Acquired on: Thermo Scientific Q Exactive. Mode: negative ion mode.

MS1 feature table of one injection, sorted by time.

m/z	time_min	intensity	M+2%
838.504	7.79	1.8e5	-
430.316	7.79	1.2e5	-
276.479	7.80	4.5e5	-
516.658	7.80	4.3e5	54
360.977	7.80	1.9e5	-
352.989	7.80	4.0e5	-
604.996	7.80	1.6e5	-
589.326	7.80	1.3e5	-
731.000	7.80	1.2e5	-
498.990	7.81	9.3e5	-
488.492	7.81	5.2e5	-
840.002	7.81	3.1e5	-
479.991	7.81	2.6e5	-
802.670	7.81	1.9e5	-
836.507	7.81	1.6e5	-
176.952	7.81	1.5e5	-
166.018	7.81	1.4e5	-
249.977	7.81	1.3e5	-
675.002	7.81	1.3e5	-
623.330	7.81	1.3e5	-
871.343	7.81	1.2e5	-
87.999	7.81	1.2e5	-
127.943	7.81	8.3e5	-
499.656	7.81	8.0e5	35
497.659	7.81	6.9e5	-
491.488	7.81	5.2e5	-
146.967	7.81	4.6e5	-
426.322	7.81	3.8e5	-
838.671	7.81	3.3e5	-
463.655	7.81	2.7e5	-
640.997	7.81	2.4e5	-
519.986	7.81	2.4e5	25
550.661	7.81	2.3e5	-
496.327	7.81	2.3e5	-
406.990	7.81	2.2e5	-
405.992	7.81	2.1e5	-
873.340	7.81	1.7e5	-
478.659	7.81	1.3e5	-
356.483	7.81	1.1e5	-
498.324	7.82	8.9e5	-
695.998	7.82	6.4e5	-
552.659	7.82	4.0e5	-
551.993	7.82	3.8e5	-
465.984	7.82	3.7e5	-
516.990	7.82	3.5e5	-
458.995	7.82	2.0e5	-
803.335	7.82	1.5e5	-
545.489	7.82	1.4e5	-
691.338	7.82	1.3e5	-
353.987	7.82	7.7e5	-
305.977	7.82	7.6e5	-
445.321	7.82	5.1e5	-
492.486	7.82	3.0e5	-
554.656	7.82	2.0e5	-
642.994	7.82	1.8e5	-
874.006	7.82	1.8e5	-
541.495	7.82	1.3e5	-
328.982	7.82	1.2e5	-
589.991	7.82	1.2e5	-
694.001	7.83	6.2e5	-
500.321	7.83	6.1e5	-
434.490	7.83	4.1e5	-
767.334	7.83	1.8e5	-
128.035	7.83	6.0e5	-
730.002	7.83	2.4e5	-
766.669	7.83	2.0e5	-
786.333	7.83	1.6e5	-
141.030	7.84	1.5e5	-
112.999	7.84	1.3e5	-
141.973	7.84	1.2e5	-
178.949	7.85	1.9e5	-
209.068	7.86	3.3e5	-
210.060	7.86	1.9e5	-
144.030	7.86	1.4e5	-
93.034	7.89	1.8e5	-
144.066	7.89	1.2e5	-
137.024	7.89	1.5e5	-
256.040	7.90	2.8e5	-
258.921	7.90	1.7e5	-
79.957	7.90	1.6e5	-
198.954	7.91	2.7e5	-
145.050	7.91	1.4e5	-
152.002	7.91	3.4e5	-
326.110	7.92	4.9e5	-
216.981	7.93	9.7e5	5
231.992	7.93	4.6e5	-
128.892	7.93	2.8e5	-
330.919	7.93	2.5e5	43
140.986	7.93	4.9e5	-
96.922	7.93	2.1e5	-
312.908	7.93	1.4e5	-
132.886	7.93	1.3e5	-
210.931	7.94	2.8e5	-
130.957	7.94	1.7e5	-
130.889	7.95	2.9e5	-
137.986	7.95	1.4e5	-
90.019	7.95	1.2e5	-
108.902	7.95	1.1e5	-
208.934	7.95	7.3e5	-
190.037	7.95	6.1e5	-
